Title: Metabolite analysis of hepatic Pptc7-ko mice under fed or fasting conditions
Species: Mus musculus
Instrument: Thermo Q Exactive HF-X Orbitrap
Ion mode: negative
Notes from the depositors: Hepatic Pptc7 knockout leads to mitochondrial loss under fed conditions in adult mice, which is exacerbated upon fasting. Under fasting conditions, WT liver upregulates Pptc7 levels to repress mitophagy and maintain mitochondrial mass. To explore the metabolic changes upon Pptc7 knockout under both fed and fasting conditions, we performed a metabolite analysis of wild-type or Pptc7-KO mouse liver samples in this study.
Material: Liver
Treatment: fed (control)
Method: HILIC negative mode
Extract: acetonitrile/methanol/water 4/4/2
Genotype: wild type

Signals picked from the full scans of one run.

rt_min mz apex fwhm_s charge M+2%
7.30 127.000 1.7e6 17 - -
7.30 387.026 1.3e6 12 - -
7.30 184.009 1.2e6 17 - -
7.30 393.962 9.3e5 6 - -
7.30 126.904 6.5e5 13 - -
7.30 174.992 6.0e5 32 - -
7.30 217.960 5.8e5 11 - -
7.32 85.003 2.4e6 15 - -
7.32 116.024 2.2e6 3 - -
7.32 399.979 8.8e5 11 - -
7.32 220.995 7.6e5 31 - -
7.33 84.950 1.5e6 11 - -
7.33 68.013 1.4e6 349 - -
7.33 158.988 7.3e5 37 - -
7.34 890.592 3.5e6 3 1 -
7.34 236.977 1.3e6 19 1 -
7.34 888.576 7.6e5 3 1 -
7.35 892.607 4.1e6 3 1 19
7.35 126.986 1.1e6 3 - -
7.35 868.606 4.8e6 3 1 19
7.35 374.245 1.2e6 13 1 -
7.35 327.233 6.8e5 16 1 -
7.35 794.571 6.3e5 3 1 -
7.36 152.001 5.4e6 4 1 5
7.36 790.539 2.3e6 3 1 28
7.36 129.018 1.4e6 5 - -
7.36 946.578 1.2e6 3 1 28
7.36 862.560 7.7e5 3 1 -
7.36 867.549 7.3e5 3 1 27
7.38 209.968 1.8e6 7 - -
7.38 102.019 1.6e6 7 - -
7.38 99.008 1.2e6 8 - -
7.38 215.023 9.8e5 5 - -
7.38 79.956 9.4e5 6 - -
7.38 228.009 6.5e5 13 - -
7.38 151.060 1.8e6 11 1 -
7.38 838.560 1.7e6 3 1 -
7.38 766.539 1.6e6 3 1 -
7.38 922.578 7.9e5 3 1 -
7.40 116.024 1.8e6 4 - -
7.41 842.589 4.4e6 4 1 -
7.41 844.606 4.2e6 3 1 16
7.41 770.570 7.9e5 2 1 -
7.41 768.553 6.4e5 3 1 -
7.43 814.561 1.8e6 4 1 -
7.43 229.044 7.0e5 7 - -
7.44 742.540 3.3e6 3 1 24
7.44 127.001 1.3e6 3 - -
7.44 898.579 1.2e6 3 1 -
7.44 819.550 7.0e5 3 1 -
7.45 116.024 2.1e6 3 - -
7.45 226.012 1.9e6 13 - -
7.45 129.018 1.6e6 17 - -
7.45 799.561 6.6e5 3 1 26
7.46 790.561 2.0e6 3 1 -
7.46 190.035 1.0e6 15 - -
7.46 485.282 8.5e5 11 - -
7.46 217.035 6.4e5 5 - -
7.47 102.019 1.3e6 4 - -
7.47 792.575 1.3e6 3 1 11
7.47 141.046 8.4e5 25 - -
7.48 99.008 1.3e6 4 - -
7.48 116.024 2.7e6 32 - -
7.48 85.003 2.2e6 9 - -
7.48 158.938 1.3e6 8 - -
7.48 126.904 6.0e5 5 - -
7.49 135.970 2.8e6 20 - -
7.49 91.029 1.3e6 11 - -
7.51 140.908 2.3e6 20 - -
7.51 167.931 1.6e6 50 - -
7.51 146.850 1.3e6 15 - -
7.52 834.529 7.0e5 8 1 28
7.53 147.079 8.7e5 10 - -
7.53 810.529 7.4e5 8 1 -
7.53 141.048 5.8e5 6 - -
7.54 141.123 1.5e6 14 - -
7.54 99.008 1.1e6 4 - -
7.55 68.013 1.7e6 19 - -
7.56 243.062 1.7e6 6 1 -
7.56 103.956 9.2e5 66 - -
7.57 91.029 1.4e6 14 - -
7.58 147.962 7.9e5 49 - -
7.58 126.904 6.0e5 3 - -
7.59 120.037 1.2e6 36 - -
7.60 197.963 1.6e6 36 - -
7.63 104.042 1.4e6 4 - -
7.63 126.904 6.9e5 6 - -
7.64 94.980 2.1e6 8 - -
7.65 85.003 1.6e6 17 - -
7.65 148.969 1.2e6 50 - -
7.65 98.948 9.5e5 33 - -
7.66 185.042 4.5e6 6 - -
7.66 155.873 3.7e6 30 - -
7.66 148.906 3.7e6 19 1 -
7.66 248.973 2.4e6 63 - -
7.66 188.017 2.2e6 6 - -
7.66 524.278 1.8e6 3 1 -
7.66 73.028 1.7e6 11 - -
7.66 626.346 8.2e5 6 1 -
7.66 225.097 6.5e5 5 - -
7.66 261.029 6.4e5 6 - -
7.67 157.871 2.2e6 29 - -
7.67 500.278 1.6e6 4 1 -
7.67 141.048 6.6e5 6 - -
7.68 99.008 1.1e6 6 - -
7.68 140.986 9.1e5 14 - -
7.73 181.050 2.9e6 3 1 -
7.73 231.036 1.8e6 14 - -
7.73 102.019 1.2e6 24 - -
7.74 476.278 8.9e5 4 - -
7.74 242.078 8.5e5 7 - -
7.74 89.039 4.0e6 2 - -
7.74 281.051 3.1e6 12 1 -
7.74 280.067 1.0e6 12 - -
7.74 285.094 6.0e5 5 - -
7.75 263.040 3.1e6 11 1 -
7.75 281.248 2.3e6 10 - -
7.75 216.984 7.5e5 4 - -
7.76 216.830 2.2e6 21 - -
7.76 359.027 5.8e5 9 - -
7.77 205.962 1.7e6 11 - -
7.77 178.814 6.7e5 22 - -
7.77 186.922 5.9e5 8 - -
7.78 212.834 5.2e6 20 - -
7.78 177.956 3.3e6 7 - -
7.78 279.233 1.5e6 45 1 -
7.78 283.041 9.7e5 8 - -
7.78 99.925 8.9e5 8 - -
7.78 277.853 6.5e5 5 - -
7.79 214.832 5.7e6 20 - -
7.79 307.034 5.2e6 5 - -
7.79 243.968 4.5e6 8 1 -
7.79 277.024 4.4e6 7 1 -
7.79 222.011 3.4e6 4 - -
7.79 293.033 3.1e6 4 - -
7.79 298.989 3.0e6 5 - -
7.79 291.057 2.8e6 5 1 -
7.79 148.990 2.7e6 9 - -
7.79 185.011 2.3e6 9 - -
7.79 524.278 1.9e6 4 1 -
7.79 179.954 1.7e6 6 - -
7.79 146.982 1.1e6 6 - -
7.79 425.065 1.0e6 3 - -
7.79 326.005 9.9e5 7 - -
7.79 419.048 9.5e5 5 - -
7.79 88.408 7.9e5 5 - -
7.79 266.889 7.8e5 5 - -
7.79 92.031 6.4e5 6 - -
7.79 159.869 6.1e5 30 - -
7.79 268.888 6.0e5 6 - -
7.80 71.013 3.5e6 7 - -
7.80 217.011 2.6e6 5 - -
7.80 261.046 2.5e6 8 1 -
7.80 500.278 1.4e6 4 1 -
7.80 88.595 1.3e6 3 - -
7.80 608.357 1.2e6 5 1 -
7.80 220.798 1.0e6 3 - -
7.80 89.413 8.6e5 5 - -
7.80 221.222 8.4e5 4 - -
7.80 89.455 7.6e5 5 - -
7.80 89.645 7.1e5 3 - -
7.80 88.637 1.3e6 4 - -
7.80 89.455 7.8e5 5 - -
7.80 155.951 7.6e5 7 - -
7.81 313.051 2.8e6 6 - -
7.81 584.357 2.3e6 4 1 -
7.81 82.029 1.4e6 6 - -
7.81 253.217 1.1e6 4 - -
7.81 612.388 7.6e5 5 - -
7.81 395.054 6.3e5 5 - -
7.81 175.005 6.3e5 10 - -
7.81 173.962 6.3e5 7 - -
7.82 172.030 1.9e6 9 - -
7.82 262.989 1.5e6 12 - -
7.82 374.245 1.2e6 3 - -
7.82 389.038 9.9e5 7 - -
7.82 373.060 5.9e5 9 - -
7.83 302.091 5.9e5 3 - -
7.84 478.294 1.9e6 4 1 -
7.85 203.868 2.1e6 24 - -
7.85 205.867 1.8e6 24 - -
7.85 171.014 1.5e6 14 - -
7.86 89.078 2.7e6 4 - -
7.86 147.946 1.6e6 7 - -
7.86 272.081 1.4e6 5 - -
7.86 227.201 1.2e6 3 - -
7.86 476.278 1.0e6 4 - -
7.86 329.016 7.3e5 12 - -
7.87 508.340 8.8e5 5 - -
7.87 140.985 7.9e5 7 - -
7.87 452.278 4.5e6 4 1 3
7.87 582.378 2.3e6 6 1 8
7.87 168.033 1.5e6 6 - -
7.87 149.944 7.0e5 6 - -
7.88 148.906 2.7e6 6 - -
7.88 619.289 1.7e6 3 1 13
7.88 143.020 1.2e6 9 - -
7.88 146.849 7.0e5 10 - -
7.89 223.019 4.2e6 9 - -
7.89 578.346 3.9e6 7 1 -
7.89 143.990 2.9e6 8 - -
7.89 114.030 2.3e6 5 - -
7.89 220.032 1.8e6 5 - -
7.89 504.309 1.6e6 5 - -
7.89 97.003 1.5e6 5 - -
7.89 140.907 1.4e6 5 - -
7.89 239.039 1.1e6 5 - -
7.89 761.581 1.1e6 3 1 -
7.89 141.123 1.0e6 6 - -
7.92 480.309 5.5e6 4 1 5
7.92 119.946 1.7e6 3 - -
7.92 317.976 7.7e5 6 - -
7.92 283.028 7.1e5 8 - -
7.93 299.006 1.8e6 8 - -
7.93 305.023 1.1e6 8 - -
7.94 286.912 1.7e6 2 - -
7.94 232.924 1.6e6 7 - -
7.94 313.931 1.4e6 5 - -
7.94 288.909 6.5e5 2 - -
7.95 167.834 5.3e6 5 1 -
7.95 171.831 4.3e6 3 - -
7.95 221.800 4.3e6 6 - -
7.95 235.953 4.0e6 5 - -
7.95 225.795 3.8e6 6 - -
7.95 144.865 3.2e6 2 - -
7.95 217.878 2.6e6 2 - -
7.95 146.863 1.9e6 2 - -
7.95 194.853 1.4e6 2 - -
7.95 127.000 1.2e6 9 - -
7.95 227.793 1.0e6 5 - -
7.95 173.828 9.7e5 3 - -
7.95 160.867 7.0e5 3 - -
7.95 158.870 7.0e5 3 - -
7.95 189.861 4.8e6 2 - -
7.95 243.899 4.8e6 2 - -
7.95 191.857 3.8e6 3 - -
7.95 216.880 2.7e6 2 - -
7.95 626.346 1.9e6 3 1 14
7.95 245.894 1.8e6 2 - -
7.95 187.860 1.6e6 3 - -
7.95 84.950 1.6e6 14 - -
7.95 193.853 1.5e6 2 - -
7.95 218.876 1.4e6 2 - -
7.95 258.819 1.2e6 2 - -
7.95 256.822 1.2e6 2 - -
7.95 253.827 9.6e5 2 - -
7.95 244.897 8.1e5 3 - -
7.95 261.813 6.9e5 3 - -
7.95 140.986 6.7e5 8 - -
7.95 552.309 6.0e5 3 - -
7.95 225.926 6.0e5 4 - -
7.96 162.841 3.2e6 4 - -
7.96 201.801 2.9e6 4 - -
7.96 602.346 2.7e6 3 1 -
7.96 174.839 8.9e5 2 - -
7.96 83.013 8.7e5 4 - -
7.96 206.974 8.5e5 3 - -
7.96 228.009 7.8e5 7 - -
7.96 213.950 5.9e5 2 - -
7.97 111.008 4.4e6 5 1 -
7.97 186.924 3.6e6 3 - -
7.97 258.055 2.9e6 3 1 -
7.97 215.032 2.6e6 5 - -
7.97 261.055 1.7e6 3 - -
7.97 193.815 1.5e6 4 - -
7.97 269.054 1.4e6 4 - -
7.97 132.899 1.2e6 3 - -
7.97 528.309 1.1e6 3 1 -
7.97 215.023 1.0e6 3 - -
7.97 274.093 9.6e5 2 - -
7.97 224.067 9.3e5 3 - -
7.97 578.303 8.7e5 3 - -
7.97 175.024 7.7e5 6 - -
7.97 256.059 7.6e5 3 - -
7.97 294.032 6.2e5 2 - -
7.97 240.099 6.1e5 3 - -
7.97 271.051 6.1e5 3 - -
7.97 196.811 6.0e5 3 - -
7.97 602.303 5.9e5 3 - -
7.98 119.946 3.7e6 9 - -
7.98 159.905 3.0e6 3 - -
7.98 135.894 2.6e6 4 - -
7.98 166.835 1.4e6 3 - -
7.98 137.891 9.0e5 3 - -
7.98 217.029 8.9e5 5 - -
7.98 168.831 7.1e5 5 - -
7.98 268.801 6.4e5 3 - -
7.98 417.119 6.3e5 3 - -
7.99 192.958 3.2e6 9 1 -
7.99 121.943 1.4e6 13 - -
7.99 176.980 1.1e6 9 1 -
7.99 130.991 7.2e5 6 - -
7.99 132.767 6.6e5 4 - -
8.00 158.846 1.7e6 8 - -
8.00 580.362 1.3e6 3 1 -
8.00 556.319 1.3e6 3 - -
8.00 619.289 1.2e6 4 1 16
8.00 506.325 1.1e6 3 1 -
8.00 170.910 1.1e6 7 - -
8.00 221.842 9.6e5 7 - -
8.00 279.866 7.0e5 5 - -
8.01 168.913 1.6e6 7 - -
8.01 219.845 1.4e6 7 - -
8.01 89.077 2.1e6 4 - -
8.01 134.965 7.1e5 3 - -
8.01 132.965 6.6e5 3 - -
8.02 504.310 3.6e6 3 1 -
8.02 144.869 1.7e6 7 - -
8.02 146.866 1.7e6 6 - -
8.02 108.901 1.6e6 5 - -
8.03 139.896 1.1e6 7 - -
8.04 96.987 1.2e6 5 - -
8.04 125.000 1.1e6 4 - -
8.04 116.034 8.8e5 5 - -
8.04 187.097 8.7e5 4 - -
8.04 144.066 7.3e5 6 - -
8.05 117.018 4.7e6 4 - -
8.05 142.050 4.2e6 4 1 -
8.05 94.989 3.5e6 5 - -
8.05 112.921 3.2e6 6 - -
8.05 530.302 3.0e6 6 1 36
8.05 96.921 2.2e6 7 - -
8.05 160.907 1.4e6 5 - -
8.05 110.898 1.2e6 7 - -
8.05 114.919 1.1e6 5 - -
8.05 131.034 1.0e6 4 - -
8.05 145.050 9.5e5 4 - -
8.05 152.936 7.2e5 7 - -
8.05 144.029 7.1e5 4 - -
8.05 171.077 6.9e5 5 - -
8.05 159.886 6.8e5 4 - -
8.06 232.924 3.1e6 6 - -
8.06 286.912 2.8e6 5 - -
8.06 209.934 2.4e6 6 - -
8.06 128.891 2.4e6 7 - -
8.06 130.888 2.3e6 7 1 47
8.06 602.302 1.9e6 3 1 34
8.06 108.901 1.7e6 2 - -
8.06 145.061 1.5e6 4 - -
8.06 288.909 1.2e6 9 - -
8.06 211.929 1.0e6 11 - -
8.06 212.928 6.9e5 7 - -
8.07 552.310 8.4e5 3 1 -
8.07 599.320 6.7e5 3 1 -
8.08 138.859 4.7e6 8 - -
8.08 164.838 3.2e6 3 - -
8.08 578.302 1.6e6 3 1 39
8.08 166.835 1.5e6 2 - -
8.08 528.309 1.2e6 3 1 -
8.08 317.051 1.1e6 3 - -
8.08 194.955 9.6e5 9 - -
8.08 626.346 7.6e5 3 1 -
8.08 233.030 7.5e5 30 - -
8.08 153.868 4.7e6 3 - -
8.08 71.013 4.6e6 4 - -
8.08 84.950 4.4e6 3 - -
8.08 135.894 4.3e6 3 - -
8.08 254.080 4.2e6 2 - -
8.08 226.012 3.8e6 6 - -
8.08 258.055 3.5e6 2 - -
8.08 155.865 3.3e6 3 - -
8.08 201.801 2.9e6 3 - -
8.08 558.334 2.7e6 3 1 34
8.08 602.346 2.3e6 2 1 -
8.08 261.055 2.3e6 2 - -
8.08 145.013 2.2e6 5 1 -
8.08 189.861 1.9e6 2 - -
8.08 174.839 1.7e6 2 - -
8.08 191.019 1.6e6 3 - -
8.08 191.857 1.3e6 2 - -
8.08 137.891 1.2e6 3 - -
8.08 193.815 1.2e6 3 - -
8.08 146.081 1.2e6 2 - -
8.08 256.059 1.1e6 2 - -
8.08 186.924 1.1e6 2 - -
8.08 224.067 9.8e5 2 - -
8.08 256.077 9.6e5 2 - -
8.08 85.028 9.5e5 4 - -
8.08 335.134 8.9e5 3 - -
8.08 556.318 7.8e5 3 - -
8.08 273.985 7.2e5 7 - -
8.08 94.029 7.1e5 3 - -
8.08 115.003 7.0e5 6 - -
8.08 137.986 6.7e5 4 - -
8.08 294.032 6.2e5 2 - -
8.08 269.212 6.0e5 44 - -
8.09 259.816 5.0e6 2 - -
8.09 192.856 5.0e6 3 - -
8.09 508.340 3.5e6 3 1 -
8.09 135.970 2.1e6 42 - -
8.09 172.842 1.6e6 2 - -
8.09 173.828 1.6e6 3 - -
8.09 227.793 1.3e6 8 - -
8.09 228.009 1.2e6 6 - -
8.09 256.822 1.2e6 2 - -
8.09 194.852 9.2e5 2 - -
8.09 88.039 8.4e5 20 - -
8.09 243.899 7.9e5 3 - -
8.09 170.832 7.7e5 3 - -
8.09 96.969 7.1e5 3 - -
